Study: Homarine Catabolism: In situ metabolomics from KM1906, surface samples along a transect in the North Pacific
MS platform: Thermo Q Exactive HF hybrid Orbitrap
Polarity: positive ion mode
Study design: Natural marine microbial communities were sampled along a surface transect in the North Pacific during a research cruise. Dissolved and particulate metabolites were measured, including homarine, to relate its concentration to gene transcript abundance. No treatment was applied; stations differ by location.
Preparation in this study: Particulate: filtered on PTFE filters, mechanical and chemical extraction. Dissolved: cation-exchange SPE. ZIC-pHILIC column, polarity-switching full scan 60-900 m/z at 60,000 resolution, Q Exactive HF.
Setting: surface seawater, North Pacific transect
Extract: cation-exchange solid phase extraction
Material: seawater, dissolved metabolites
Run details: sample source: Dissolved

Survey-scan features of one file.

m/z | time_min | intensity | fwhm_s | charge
78.113 | 9.25 | 1.9e4 | 8 | -
123.972 | 9.25 | 1.8e4 | 30 | -
218.211 | 9.25 | 1.7e4 | 6 | -
289.249 | 9.25 | 1.5e4 | 8 | -
96.922 | 9.27 | 4.0e4 | 30 | -
458.847 | 9.27 | 2.7e4 | 34 | -
164.971 | 9.27 | 1.5e4 | 24 | -
155.118 | 9.27 | 1.4e4 | 69 | -
349.995 | 9.28 | 5.6e4 | 30 | -
227.267 | 9.28 | 1.9e4 | 13 | -
115.051 | 9.28 | 1.8e4 | 36 | -
128.144 | 9.28 | 1.7e4 | 41 | -
172.133 | 9.28 | 1.5e4 | 8 | -
123.067 | 9.30 | 1.7e4 | 45 | -
304.176 | 9.30 | 1.5e4 | 31 | -
72.045 | 9.31 | 1.5e4 | 31 | -
288.156 | 9.33 | 2.8e4 | 18 | -
520.356 | 9.33 | 2.3e4 | 28 | -
158.081 | 9.33 | 2.1e4 | 22 | -
94.046 | 9.33 | 1.9e4 | 7 | -
244.118 | 9.35 | 5.2e4 | 73 | -
263.952 | 9.35 | 2.1e4 | 24 | -
239.128 | 9.35 | 1.6e4 | 21 | -
107.086 | 9.35 | 1.5e4 | 13 | -
307.129 | 9.35 | 1.5e4 | 7 | -
416.374 | 9.35 | 1.5e4 | 18 | -
110.060 | 9.35 | 1.5e4 | 14 | -
196.081 | 9.35 | 1.5e4 | 15 | -
257.153 | 9.36 | 6.3e4 | 26 | -
720.020 | 9.36 | 5.7e4 | 10 | -
716.026 | 9.36 | 5.0e4 | 10 | -
226.108 | 9.36 | 4.1e4 | 30 | -
722.017 | 9.36 | 3.3e4 | 9 | -
724.976 | 9.36 | 2.7e4 | 12 | -
416.217 | 9.36 | 2.3e4 | 13 | -
230.175 | 9.36 | 2.0e4 | 11 | -
741.099 | 9.36 | 1.9e4 | 9 | -
719.059 | 9.36 | 1.8e4 | 7 | -
130.134 | 9.36 | 1.7e4 | 19 | -
727.934 | 9.36 | 1.6e4 | 10 | -
718.023 | 9.38 | 6.4e4 | 10 | -
351.991 | 9.38 | 3.9e4 | 27 | -
233.872 | 9.38 | 2.7e4 | 22 | -
720.982 | 9.38 | 2.6e4 | 12 | -
284.295 | 9.38 | 1.8e4 | 6 | -
175.913 | 9.38 | 1.5e4 | 17 | -
715.065 | 9.39 | 6.9e4 | 9 | -
144.102 | 9.39 | 2.4e4 | 19 | -
718.985 | 9.39 | 1.8e4 | 9 | -
711.071 | 9.41 | 7.9e4 | 10 | -
97.017 | 9.41 | 7.1e4 | 88 | -
709.074 | 9.41 | 4.1e4 | 10 | -
722.979 | 9.41 | 3.9e4 | 11 | -
714.029 | 9.41 | 2.9e4 | 10 | -
456.883 | 9.41 | 2.2e4 | 59 | -
98.919 | 9.41 | 1.6e4 | 25 | -
156.984 | 9.42 | 5.3e4 | 23 | -
717.062 | 9.42 | 4.2e4 | 9 | -
313.176 | 9.42 | 1.6e4 | 12 | -
156.150 | 9.42 | 1.6e4 | 41 | -
220.031 | 9.42 | 1.5e4 | 13 | -
113.046 | 9.42 | 1.5e4 | 7 | -
97.065 | 9.44 | 1.5e4 | 19 | -
409.950 | 9.46 | 3.5e4 | 21 | -
121.975 | 9.46 | 3.3e4 | 30 | -
205.993 | 9.46 | 3.3e4 | 28 | -
407.953 | 9.46 | 2.6e4 | 29 | -
200.008 | 9.46 | 2.5e4 | 12 | -
729.931 | 9.46 | 1.7e4 | 9 | -
89.060 | 9.46 | 1.5e4 | 18 | -
114.067 | 9.46 | 1.5e4 | 13 | -
294.155 | 9.47 | 2.4e4 | 19 | -
158.981 | 9.47 | 2.0e4 | 24 | -
115.958 | 9.47 | 1.9e4 | 21 | -
378.906 | 9.47 | 1.9e4 | 14 | -
209.987 | 9.47 | 1.7e4 | 19 | -
198.011 | 9.49 | 7.1e4 | 21 | -
214.943 | 9.49 | 3.0e4 | 25 | -
173.916 | 9.49 | 2.0e4 | 24 | -
340.349 | 9.49 | 2.0e4 | 105 | -
131.163 | 9.49 | 1.6e4 | 12 | -
141.955 | 9.50 | 2.0e4 | 59 | -
291.830 | 9.50 | 1.8e4 | 7 | -
148.035 | 9.52 | 5.6e4 | 34 | -
289.176 | 9.52 | 2.2e4 | 47 | -
241.003 | 9.52 | 2.2e4 | 34 | -
104.024 | 9.52 | 2.1e4 | 22 | -
216.940 | 9.52 | 2.1e4 | 24 | -
221.938 | 9.52 | 1.9e4 | 22 | -
180.982 | 9.52 | 1.5e4 | 26 | -
189.015 | 9.53 | 6.2e4 | 16 | -
256.821 | 9.53 | 3.7e4 | 27 | -
191.012 | 9.53 | 2.3e4 | 11 | -
147.997 | 9.53 | 2.2e4 | 14 | -
174.994 | 9.53 | 2.1e4 | 36 | -
141.983 | 9.53 | 1.8e4 | 33 | -
104.107 | 9.55 | 5.2e4 | 33 | -
140.904 | 9.55 | 4.3e4 | 29 | -
314.780 | 9.55 | 2.0e4 | 26 | -
258.818 | 9.55 | 1.9e4 | 25 | -
146.000 | 9.56 | 5.8e4 | 14 | -
294.033 | 9.56 | 4.5e4 | 32 | -
231.875 | 9.56 | 2.5e4 | 21 | -
133.105 | 9.56 | 1.7e4 | 18 | -
166.086 | 9.56 | 1.5e4 | 5 | -
354.051 | 9.58 | 5.4e4 | 108 | -
196.865 | 9.58 | 4.7e4 | 27 | -
198.862 | 9.58 | 4.7e4 | 26 | -
208.935 | 9.58 | 4.1e4 | 124 | -
254.824 | 9.58 | 3.2e4 | 26 | -
143.082 | 9.58 | 1.8e4 | 19 | -
200.859 | 9.58 | 1.6e4 | 25 | -
219.941 | 9.60 | 1.8e4 | 22 | -
116.002 | 9.60 | 1.6e4 | 12 | -
148.039 | 9.60 | 1.6e4 | 12 | -
285.200 | 9.61 | 2.0e4 | 43 | -
71.050 | 9.61 | 1.7e4 | 15 | -
145.097 | 9.61 | 1.5e4 | 25 | -
151.062 | 9.63 | 3.6e4 | 18 | -
425.267 | 9.63 | 1.8e4 | 13 | -
117.139 | 9.63 | 1.6e4 | 32 | -
680.481 | 9.63 | 1.6e4 | 14 | -
371.327 | 9.63 | 1.5e4 | 13 | -
96.033 | 9.64 | 1.8e4 | 85 | -
255.021 | 9.66 | 2.4e4 | 9 | -
216.067 | 9.66 | 1.8e4 | 30 | -
134.081 | 9.67 | 5.5e4 | 21 | -
189.950 | 9.67 | 2.6e4 | 16 | -
191.948 | 9.67 | 2.5e4 | 11 | -
414.839 | 9.67 | 2.2e4 | 11 | -
278.893 | 9.67 | 1.7e4 | 13 | -
353.936 | 9.69 | 2.6e4 | 36 | -
336.862 | 9.69 | 2.5e4 | 11 | -
354.872 | 9.69 | 1.7e4 | 7 | -
196.976 | 9.69 | 1.6e4 | 8 | -
105.034 | 9.69 | 1.6e4 | 25 | -
311.905 | 9.69 | 1.5e4 | 11 | -
90.056 | 9.69 | 1.5e4 | 24 | -
276.895 | 9.70 | 4.0e4 | 13 | -
136.051 | 9.72 | 7.6e4 | 6 | -
170.118 | 9.72 | 1.5e4 | 9 | -
159.065 | 9.74 | 1.6e4 | 18 | -
164.092 | 9.74 | 1.5e4 | 12 | -
69.045 | 9.75 | 2.6e4 | 18 | -
183.051 | 9.75 | 1.6e4 | 9 | -
411.056 | 9.75 | 1.5e4 | 18 | -
430.025 | 9.77 | 2.0e4 | 33 | -
188.948 | 9.77 | 1.7e4 | 28 | -
205.034 | 9.78 | 2.1e4 | 19 | -
223.037 | 9.78 | 1.5e4 | 35 | -
162.113 | 9.80 | 5.5e4 | 15 | -
107.967 | 9.80 | 3.8e4 | 27 | -
165.041 | 9.80 | 2.2e4 | 17 | -
157.170 | 9.80 | 1.8e4 | 41 | -
87.064 | 9.80 | 1.7e4 | 27 | -
164.981 | 9.80 | 1.7e4 | 17 | -
107.061 | 9.80 | 1.5e4 | 12 | -
187.144 | 9.81 | 3.1e4 | 21 | -
381.298 | 9.81 | 1.9e4 | 16 | -
188.128 | 9.81 | 1.8e4 | 14 | -
105.068 | 9.81 | 1.5e4 | 15 | -
422.870 | 9.83 | 1.8e4 | 7 | -
126.066 | 9.83 | 1.8e4 | 31 | -
251.223 | 9.83 | 1.5e4 | 34 | -
256.059 | 9.84 | 2.9e4 | 31 | -
264.145 | 9.84 | 2.0e4 | 17 | -
358.877 | 9.84 | 2.0e4 | 21 | -
136.047 | 9.84 | 1.9e4 | 16 | -
116.053 | 9.84 | 1.6e4 | 32 | -
244.264 | 9.84 | 1.5e4 | 8 | -
212.033 | 9.86 | 4.6e4 | 34 | -
153.091 | 9.86 | 1.9e4 | 206 | -
182.048 | 9.86 | 1.9e4 | 46 | -
227.269 | 9.86 | 1.9e4 | 38 | -
209.013 | 9.86 | 1.8e4 | 13 | -
384.359 | 9.86 | 1.7e4 | 15 | -
353.266 | 9.86 | 1.6e4 | 9 | -
298.909 | 9.86 | 1.5e4 | 20 | -
253.029 | 9.88 | 2.1e4 | 15 | -
68.050 | 9.88 | 2.0e4 | 50 | -
201.087 | 9.88 | 1.8e4 | 7 | -
290.035 | 9.88 | 1.8e4 | 13 | -
416.374 | 9.88 | 1.7e4 | 34 | -
128.057 | 9.88 | 1.7e4 | 11 | -
124.041 | 9.88 | 1.6e4 | 7 | -
289.249 | 9.88 | 1.5e4 | 7 | -
165.068 | 9.89 | 1.9e4 | 7 | -
154.059 | 9.89 | 1.6e4 | 26 | -
227.201 | 9.89 | 1.5e4 | 11 | -
318.028 | 9.89 | 1.5e4 | 38 | -
152.046 | 9.91 | 4.8e4 | 16 | -
178.107 | 9.91 | 3.5e4 | 30 | -
146.118 | 9.91 | 2.3e4 | 17 | -
166.975 | 9.91 | 2.2e4 | 27 | -
210.930 | 9.91 | 1.7e4 | 34 | -
445.165 | 9.91 | 1.7e4 | 21 | -
129.957 | 9.91 | 1.6e4 | 27 | -
288.290 | 9.91 | 1.6e4 | 10 | -
179.074 | 9.92 | 3.4e4 | 15 | -
183.161 | 9.92 | 3.2e4 | 82 | -
